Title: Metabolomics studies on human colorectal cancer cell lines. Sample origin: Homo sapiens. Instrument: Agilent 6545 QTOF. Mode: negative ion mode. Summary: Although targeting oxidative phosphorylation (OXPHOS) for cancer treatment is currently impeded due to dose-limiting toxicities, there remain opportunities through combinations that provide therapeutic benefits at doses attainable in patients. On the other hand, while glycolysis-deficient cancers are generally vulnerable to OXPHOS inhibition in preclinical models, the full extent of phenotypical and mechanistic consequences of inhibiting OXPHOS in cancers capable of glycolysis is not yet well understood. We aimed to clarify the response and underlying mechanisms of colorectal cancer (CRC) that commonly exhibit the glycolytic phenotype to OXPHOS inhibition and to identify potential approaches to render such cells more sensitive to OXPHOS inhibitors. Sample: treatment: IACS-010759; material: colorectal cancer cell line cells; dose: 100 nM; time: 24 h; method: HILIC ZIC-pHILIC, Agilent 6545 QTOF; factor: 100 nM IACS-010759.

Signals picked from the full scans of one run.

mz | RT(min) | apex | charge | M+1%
502.571 | 2.09 | 2.2e3 | - | -
208.025 | 2.10 | 1.1e4 | - | -
224.020 | 2.10 | 1.0e4 | - | -
164.051 | 2.10 | 7.7e3 | - | -
251.049 | 2.10 | 5.4e3 | - | -
484.091 | 2.10 | 5.3e3 | - | -
234.988 | 2.10 | 4.0e3 | - | -
537.104 | 2.10 | 2.7e3 | - | -
240.015 | 2.10 | 2.4e3 | - | -
344.062 | 2.12 | 7.5e3 | - | -
165.019 | 2.12 | 6.9e3 | - | -
268.029 | 2.12 | 5.2e3 | - | -
343.056 | 2.12 | 4.5e3 | - | -
304.045 | 2.12 | 4.3e3 | - | -
334.545 | 2.12 | 3.5e3 | - | -
334.565 | 2.12 | 2.7e3 | - | -
312.549 | 2.12 | 2.6e3 | - | -
250.977 | 2.12 | 2.2e3 | - | -
407.111 | 2.13 | 6.4e3 | - | -
240.999 | 2.13 | 2.8e3 | - | -
281.057 | 2.13 | 2.8e3 | - | -
303.134 | 2.13 | 2.3e3 | - | -
430.975 | 2.13 | 2.1e3 | - | -
251.031 | 2.14 | 9.1e3 | - | -
268.010 | 2.14 | 9.0e3 | - | -
86.023 | 2.14 | 4.0e3 | - | -
295.039 | 2.14 | 3.4e3 | - | -
456.085 | 2.14 | 3.0e3 | - | -
147.043 | 2.14 | 2.9e3 | - | -
450.090 | 2.14 | 2.4e3 | - | -
360.035 | 2.15 | 2.3e3 | - | -
594.988 | 2.16 | 2.4e3 | - | -
250.986 | 2.16 | 2.3e3 | - | -
88.988 | 2.17 | 2.2e3 | - | -
181.009 | 2.18 | 3.3e3 | - | -
509.059 | 2.18 | 2.5e3 | - | -
374.107 | 2.19 | 4.2e3 | - | -
394.998 | 2.19 | 3.7e3 | - | -
444.996 | 2.21 | 3.3e3 | - | -
425.584 | 2.21 | 3.0e3 | - | -
498.978 | 2.23 | 2.9e3 | - | -
254.001 | 2.24 | 3.1e3 | - | -
60.993 | 2.25 | 2.2e3 | - | -
247.459 | 2.32 | 4.0e3 | - | -
225.010 | 2.32 | 3.1e3 | - | -
508.561 | 2.33 | 2.4e3 | - | -
617.082 | 2.34 | 4.4e3 | - | -
603.986 | 2.34 | 2.6e3 | - | -
255.252 | 2.35 | 2.5e3 | - | -
560.900 | 2.39 | 6.3e3 | - | -
617.065 | 2.42 | 2.4e3 | - | -
138.941 | 2.44 | 2.4e3 | - | -
494.995 | 2.45 | 3.1e3 | - | -
807.990 | 2.47 | 2.9e3 | - | -
164.003 | 2.47 | 2.6e3 | - | -
389.100 | 2.48 | 2.7e3 | - | -
295.000 | 2.51 | 2.2e3 | - | -
115.920 | 2.53 | 2.7e3 | - | -
219.012 | 2.56 | 4.3e3 | - | -
616.090 | 2.56 | 2.6e3 | - | -
544.992 | 2.56 | 2.6e3 | - | -
603.985 | 2.57 | 2.8e3 | - | -
344.062 | 2.57 | 2.2e3 | - | -
164.999 | 2.60 | 4.2e3 | - | -
471.966 | 2.60 | 4.1e3 | - | -
562.897 | 2.60 | 2.9e3 | - | -
231.004 | 2.61 | 4.6e3 | - | -
250.999 | 2.62 | 2.2e3 | - | -
325.205 | 2.63 | 3.6e3 | - | -
498.978 | 2.63 | 3.3e3 | - | -
235.026 | 2.65 | 2.3e3 | - | -
86.011 | 2.66 | 9.6e3 | - | -
224.020 | 2.66 | 2.4e3 | - | -
331.001 | 2.67 | 2.3e3 | - | -
347.125 | 2.68 | 2.1e3 | - | -
560.899 | 2.70 | 6.0e3 | - | -
250.977 | 2.70 | 3.0e3 | - | -
120.053 | 2.71 | 5.2e3 | - | -
175.020 | 2.71 | 3.4e3 | - | -
163.988 | 2.72 | 4.2e3 | - | -
141.924 | 2.72 | 3.0e3 | - | -
828.990 | 2.72 | 3.0e3 | - | -
131.028 | 2.74 | 7.4e3 | - | -
217.997 | 2.75 | 7.3e3 | - | -
544.993 | 2.75 | 2.2e3 | - | -
471.942 | 2.76 | 9.0e3 | - | -
129.021 | 2.77 | 3.0e3 | - | -
208.991 | 2.78 | 4.5e3 | - | -
339.924 | 2.78 | 4.4e3 | - | -
498.977 | 2.79 | 3.4e3 | - | -
87.007 | 2.80 | 9.2e3 | - | -
498.952 | 2.80 | 6.5e3 | - | -
188.939 | 2.80 | 2.8e3 | - | -
138.941 | 2.81 | 2.5e3 | - | -
219.010 | 2.83 | 5.2e3 | - | -
105.017 | 2.83 | 3.5e3 | - | -
352.076 | 2.84 | 1.0e4 | - | -
352.098 | 2.84 | 6.4e3 | - | -
560.900 | 2.85 | 5.6e3 | - | -
122.967 | 2.85 | 4.5e3 | - | -
135.971 | 2.86 | 5.6e3 | - | -
87.018 | 2.86 | 5.0e3 | - | -
247.459 | 2.86 | 3.9e3 | - | -
255.252 | 2.86 | 2.5e3 | - | -
218.014 | 2.87 | 4.4e3 | - | -
494.994 | 2.88 | 3.1e3 | - | -
603.987 | 2.88 | 2.8e3 | - | -
353.078 | 2.88 | 2.5e3 | - | -
166.054 | 2.89 | 4.4e3 | - | -
122.981 | 2.89 | 2.1e3 | - | -
174.024 | 2.92 | 3.0e3 | - | -
164.984 | 2.93 | 7.9e3 | - | -
251.030 | 2.94 | 2.7e3 | - | -
217.000 | 2.94 | 2.6e3 | - | -
166.070 | 2.94 | 2.3e3 | - | -
130.017 | 2.95 | 1.0e4 | - | -
218.993 | 2.95 | 9.3e3 | - | -
130.031 | 2.96 | 5.1e3 | - | -
938.004 | 2.97 | 3.0e3 | - | -
562.899 | 2.97 | 2.9e3 | - | -
250.978 | 2.98 | 2.8e3 | - | -
207.995 | 3.01 | 3.6e3 | - | -
434.124 | 3.01 | 3.2e3 | - | -
139.999 | 3.01 | 2.4e3 | - | -
128.021 | 3.02 | 9.6e3 | - | -
128.035 | 3.02 | 4.9e3 | - | -
112.015 | 3.02 | 2.7e3 | - | -
165.018 | 3.02 | 2.6e3 | - | -
208.043 | 3.02 | 2.6e3 | - | -
295.002 | 3.02 | 2.5e3 | - | -
433.091 | 3.02 | 2.2e3 | - | -
126.905 | 3.03 | 6.5e3 | - | -
208.024 | 3.03 | 3.6e3 | - | -
326.050 | 3.03 | 3.1e3 | - | -
126.919 | 3.03 | 2.9e3 | - | -
132.923 | 3.03 | 2.9e3 | - | -
560.899 | 3.04 | 5.6e3 | - | -
373.103 | 3.04 | 3.4e3 | - | -
329.113 | 3.05 | 3.3e3 | - | -
188.035 | 3.05 | 2.4e3 | - | -
469.945 | 3.06 | 2.6e3 | - | -
111.001 | 3.07 | 3.3e3 | - | -
135.985 | 3.07 | 3.3e3 | - | -
872.633 | 3.09 | 5.8e3 | - | -
247.456 | 3.09 | 4.3e3 | - | -
906.628 | 3.09 | 2.9e3 | 1 | 77
240.161 | 3.09 | 2.3e3 | - | -
330.979 | 3.10 | 5.2e3 | - | -
847.557 | 3.10 | 4.0e3 | - | -
331.001 | 3.10 | 3.5e3 | - | -
795.521 | 3.11 | 3.4e3 | - | -
892.602 | 3.11 | 3.1e3 | - | -
239.157 | 3.12 | 4.4e3 | - | -
603.985 | 3.12 | 2.3e3 | - | -
904.617 | 3.13 | 2.6e3 | - | -
779.517 | 3.14 | 6.4e3 | - | -
113.061 | 3.14 | 2.2e3 | - | -
223.188 | 3.15 | 2.4e3 | - | -
536.285 | 3.16 | 2.2e3 | - | -
662.443 | 3.18 | 2.1e3 | - | -
544.990 | 3.19 | 3.7e3 | - | -
685.461 | 3.19 | 2.8e3 | - | -
435.107 | 3.20 | 2.5e3 | - | -
439.377 | 3.20 | 2.2e3 | - | -
699.978 | 3.21 | 3.9e3 | - | -
661.436 | 3.21 | 3.4e3 | - | -
490.304 | 3.21 | 2.5e3 | - | -
713.491 | 3.22 | 5.7e3 | 2 | 65
944.938 | 3.22 | 2.4e3 | - | -
907.533 | 3.23 | 7.6e3 | - | -
535.282 | 3.23 | 6.7e3 | - | -
475.312 | 3.23 | 5.2e3 | - | -
797.541 | 3.23 | 3.2e3 | 1 | 80
851.554 | 3.23 | 2.7e3 | - | -
937.576 | 3.23 | 2.2e3 | - | -
1191.766 | 3.24 | 5.3e3 | 1 | 93
901.577 | 3.24 | 4.6e3 | 1 | 64
860.584 | 3.25 | 9.3e3 | - | -
745.497 | 3.25 | 6.6e3 | - | -
534.513 | 3.25 | 3.4e3 | - | -
665.624 | 3.25 | 2.7e3 | - | -
675.493 | 3.25 | 2.6e3 | - | -
801.590 | 3.25 | 2.5e3 | - | -
591.398 | 3.25 | 2.3e3 | - | -
533.386 | 3.27 | 6.8e3 | - | -
421.250 | 3.27 | 6.0e3 | - | -
535.545 | 3.27 | 6.0e3 | - | -
563.503 | 3.27 | 5.4e3 | - | -
908.536 | 3.27 | 4.6e3 | - | -
831.499 | 3.27 | 3.6e3 | - | -
667.370 | 3.27 | 3.3e3 | - | -
647.464 | 3.27 | 2.8e3 | - | -
686.501 | 3.27 | 2.6e3 | - | -
855.501 | 3.28 | 7.6e3 | 1 | 65
899.583 | 3.28 | 5.6e3 | 1 | 53
539.548 | 3.28 | 3.8e3 | - | -
771.512 | 3.28 | 3.5e3 | - | -
118.016 | 3.28 | 3.2e3 | - | -
758.498 | 3.28 | 3.1e3 | - | -
1175.770 | 3.28 | 3.0e3 | - | -
331.000 | 3.28 | 2.8e3 | - | -
497.244 | 3.28 | 2.3e3 | - | -
831.593 | 3.29 | 4.9e3 | - | -
591.373 | 3.29 | 4.5e3 | - | -
383.351 | 3.29 | 4.3e3 | - | -
882.611 | 3.29 | 4.2e3 | - | -
784.512 | 3.29 | 4.0e3 | - | -
824.559 | 3.29 | 3.5e3 | - | -
609.384 | 3.29 | 3.3e3 | - | -
918.609 | 3.29 | 2.7e3 | - | -
733.511 | 3.29 | 2.4e3 | - | -
799.542 | 3.29 | 2.1e3 | - | -
841.538 | 3.30 | 8.4e3 | - | -
898.599 | 3.30 | 7.4e3 | - | -
644.596 | 3.30 | 3.9e3 | - | -
545.454 | 3.30 | 3.8e3 | - | -
719.483 | 3.30 | 3.4e3 | - | -
550.517 | 3.30 | 3.0e3 | - | -
923.609 | 3.30 | 2.4e3 | - | -
892.577 | 3.31 | 1.1e4 | - | -
699.497 | 3.31 | 9.4e3 | - | -
253.216 | 3.31 | 8.3e3 | - | -
530.489 | 3.31 | 5.6e3 | - | -
543.439 | 3.31 | 4.7e3 | - | -
771.567 | 3.31 | 4.6e3 | - | -
534.388 | 3.31 | 3.4e3 | - | -
891.676 | 3.31 | 2.6e3 | - | -
339.347 | 3.31 | 2.4e3 | - | -
480.968 | 3.31 | 2.4e3 | - | -
668.374 | 3.31 | 2.2e3 | - | -
893.565 | 3.32 | 9.9e3 | - | -
721.499 | 3.32 | 9.5e3 | - | -
495.244 | 3.32 | 9.4e3 | - | -
421.225 | 3.32 | 8.3e3 | - | -
730.549 | 3.32 | 5.9e3 | 1 | 46
880.600 | 3.32 | 4.6e3 | - | -
508.471 | 3.32 | 4.0e3 | - | -
801.566 | 3.32 | 3.9e3 | - | -
425.255 | 3.32 | 3.8e3 | - | -
629.228 | 3.32 | 2.6e3 | - | -
783.588 | 3.32 | 2.4e3 | - | -
580.512 | 3.32 | 2.3e3 | - | -
709.605 | 3.32 | 2.3e3 | - | -
340.202 | 3.33 | 1.1e4 | - | -
769.554 | 3.33 | 6.7e3 | - | -
826.558 | 3.33 | 6.1e3 | 1 | 59
395.244 | 3.33 | 5.4e3 | - | -
796.560 | 3.33 | 5.0e3 | - | -
495.268 | 3.33 | 4.9e3 | - | -
832.506 | 3.33 | 4.5e3 | - | -
522.486 | 3.33 | 4.3e3 | - | -
901.572 | 3.33 | 3.9e3 | - | -
618.579 | 3.33 | 3.8e3 | - | -
285.240 | 3.33 | 3.7e3 | - | -
902.641 | 3.33 | 3.6e3 | - | -
645.449 | 3.33 | 3.6e3 | - | -
144.992 | 3.33 | 3.3e3 | - | -
697.483 | 3.33 | 2.8e3 | - | -
813.660 | 3.33 | 2.6e3 | - | -
395.388 | 3.33 | 2.5e3 | - | -
1176.772 | 3.33 | 2.4e3 | - | -
779.566 | 3.34 | 1.0e4 | - | -
813.546 | 3.34 | 9.9e3 | - | -
852.573 | 3.34 | 7.8e3 | 1 | 52
698.502 | 3.34 | 6.5e3 | - | -
756.580 | 3.34 | 6.0e3 | 1 | 61
664.621 | 3.34 | 4.4e3 | - | -
734.509 | 3.34 | 4.3e3 | - | -
671.463 | 3.34 | 4.3e3 | - | -
349.203 | 3.34 | 4.1e3 | - | -
311.294 | 3.34 | 4.1e3 | - | -
632.594 | 3.34 | 4.0e3 | - | -
755.569 | 3.34 | 3.9e3 | - | -
592.580 | 3.34 | 3.8e3 | - | -
686.514 | 3.34 | 3.7e3 | - | -
672.612 | 3.34 | 3.0e3 | - | -
712.624 | 3.34 | 2.7e3 | - | -
553.231 | 3.34 | 2.7e3 | - | -
718.560 | 3.34 | 2.2e3 | - | -
673.483 | 3.36 | 8.4e3 | - | -
805.577 | 3.36 | 8.4e3 | - | -
854.586 | 3.36 | 8.1e3 | 1 | 56
727.540 | 3.36 | 7.6e3 | - | -
534.487 | 3.36 | 7.4e3 | - | -
659.507 | 3.36 | 6.9e3 | - | -
882.548 | 3.36 | 5.0e3 | - | -
858.615 | 3.36 | 4.7e3 | - | -
672.490 | 3.36 | 4.7e3 | - | -
131.008 | 3.36 | 4.6e3 | - | -
635.613 | 3.36 | 4.0e3 | 1 | 62
370.298 | 3.36 | 3.1e3 | - | -
420.251 | 3.36 | 3.1e3 | - | -
900.613 | 3.36 | 2.9e3 | - | -
367.356 | 3.36 | 2.9e3 | - | -
660.623 | 3.36 | 2.8e3 | - | -
554.513 | 3.36 | 2.8e3 | - | -
527.445 | 3.36 | 2.4e3 | - | -
183.028 | 3.36 | 2.4e3 | - | -
711.653 | 3.36 | 2.2e3 | - | -
780.565 | 3.37 | 9.4e3 | - | -
738.502 | 3.37 | 7.9e3 | 1 | 58
808.542 | 3.37 | 7.8e3 | - | -
833.603 | 3.37 | 7.4e3 | - | -
738.532 | 3.37 | 7.1e3 | - | -
337.203 | 3.37 | 6.9e3 | - | -
674.630 | 3.37 | 6.3e3 | - | -
800.555 | 3.37 | 6.1e3 | - | -
856.600 | 3.37 | 5.7e3 | - | -
112.985 | 3.37 | 4.8e3 | - | -
496.246 | 3.37 | 4.5e3 | - | -
632.627 | 3.37 | 3.9e3 | - | -
920.603 | 3.37 | 3.7e3 | - | -
667.640 | 3.37 | 3.4e3 | - | -
712.986 | 3.37 | 3.1e3 | - | -
533.412 | 3.37 | 3.1e3 | - | -
771.603 | 3.37 | 3.0e3 | - | -
830.591 | 3.38 | 9.3e3 | - | -
770.565 | 3.38 | 8.9e3 | - | -
740.526 | 3.38 | 8.3e3 | - | -
370.277 | 3.38 | 4.9e3 | - | -
828.685 | 3.38 | 4.5e3 | - | -
829.578 | 3.38 | 4.2e3 | - | -
341.199 | 3.38 | 4.0e3 | - | -
676.656 | 3.38 | 3.7e3 | - | -
800.652 | 3.38 | 3.6e3 | - | -
489.302 | 3.38 | 3.4e3 | - | -
688.490 | 3.38 | 3.1e3 | - | -
879.593 | 3.38 | 3.0e3 | - | -
522.516 | 3.38 | 3.0e3 | - | -
130.992 | 3.39 | 9.2e3 | - | -
738.510 | 3.39 | 7.7e3 | - | -
725.520 | 3.39 | 7.2e3 | - | -
736.517 | 3.39 | 6.9e3 | 1 | 51
353.207 | 3.39 | 5.6e3 | - | -
305.247 | 3.39 | 5.4e3 | - | -
860.630 | 3.39 | 5.2e3 | - | -
810.674 | 3.39 | 4.4e3 | 1 | 49
851.589 | 3.39 | 4.0e3 | - | -
561.502 | 3.39 | 3.8e3 | - | -
782.641 | 3.39 | 3.6e3 | - | -
437.281 | 3.39 | 3.3e3 | - | -
356.261 | 3.39 | 2.9e3 | - | -
784.606 | 3.39 | 2.9e3 | - | -
731.537 | 3.39 | 2.9e3 | - | -
910.642 | 3.39 | 2.6e3 | - | -
305.268 | 3.39 | 2.6e3 | - | -
875.672 | 3.40 | 8.9e3 | 1 | 75
666.637 | 3.40 | 7.2e3 | - | -
824.657 | 3.40 | 6.2e3 | - | -
878.602 | 3.40 | 5.0e3 | - | -
662.640 | 3.40 | 4.8e3 | - | -
181.005 | 3.40 | 4.7e3 | - | -
339.325 | 3.40 | 4.7e3 | - | -
753.553 | 3.40 | 4.3e3 | - | -
381.238 | 3.40 | 3.9e3 | - | -
395.250 | 3.40 | 3.5e3 | - | -
782.577 | 3.40 | 3.2e3 | - | -
397.224 | 3.40 | 2.9e3 | - | -
908.634 | 3.40 | 2.6e3 | - | -
349.229 | 3.40 | 2.4e3 | - | -
531.467 | 3.40 | 2.3e3 | - | -
873.642 | 3.41 | 9.3e3 | - | -
634.610 | 3.41 | 8.6e3 | - | -
875.664 | 3.41 | 8.2e3 | - | -
599.500 | 3.41 | 8.0e3 | - | -
539.522 | 3.41 | 7.3e3 | - | -
828.575 | 3.41 | 6.9e3 | - | -
827.677 | 3.41 | 6.5e3 | - | -
591.580 | 3.41 | 5.5e3 | - | -
183.012 | 3.41 | 4.3e3 | - | -
812.659 | 3.41 | 4.3e3 | - | -
741.534 | 3.41 | 4.1e3 | - | -
282.271 | 3.41 | 4.1e3 | - | -
674.489 | 3.41 | 3.5e3 | - | -
309.300 | 3.41 | 2.8e3 | - | -
341.226 | 3.41 | 2.4e3 | - | -
361.259 | 3.42 | 1.0e4 | - | -
265.167 | 3.42 | 9.8e3 | - | -
309.279 | 3.42 | 5.5e3 | - | -
327.182 | 3.42 | 5.1e3 | - | -
660.509 | 3.42 | 3.5e3 | - | -
331.000 | 3.42 | 2.7e3 | - | -
809.599 | 3.42 | 2.7e3 | - | -
687.516 | 3.42 | 2.6e3 | - | -
673.623 | 3.42 | 2.4e3 | - | -
497.242 | 3.42 | 2.2e3 | - | -
329.248 | 3.43 | 5.9e3 | - | -
361.281 | 3.43 | 5.2e3 | - | -
256.253 | 3.43 | 4.8e3 | - | -
437.258 | 3.43 | 4.5e3 | - | -
303.252 | 3.43 | 4.4e3 | - | -
315.137 | 3.43 | 3.9e3 | - | -
922.614 | 3.43 | 3.7e3 | - | -
298.176 | 3.43 | 2.8e3 | - | -
269.247 | 3.43 | 2.7e3 | - | -
650.639 | 3.45 | 1.1e4 | 1 | 33
256.235 | 3.45 | 9.5e3 | - | -
326.207 | 3.45 | 7.6e3 | - | -
327.252 | 3.45 | 6.4e3 | - | -
623.177 | 3.45 | 6.0e3 | - | -
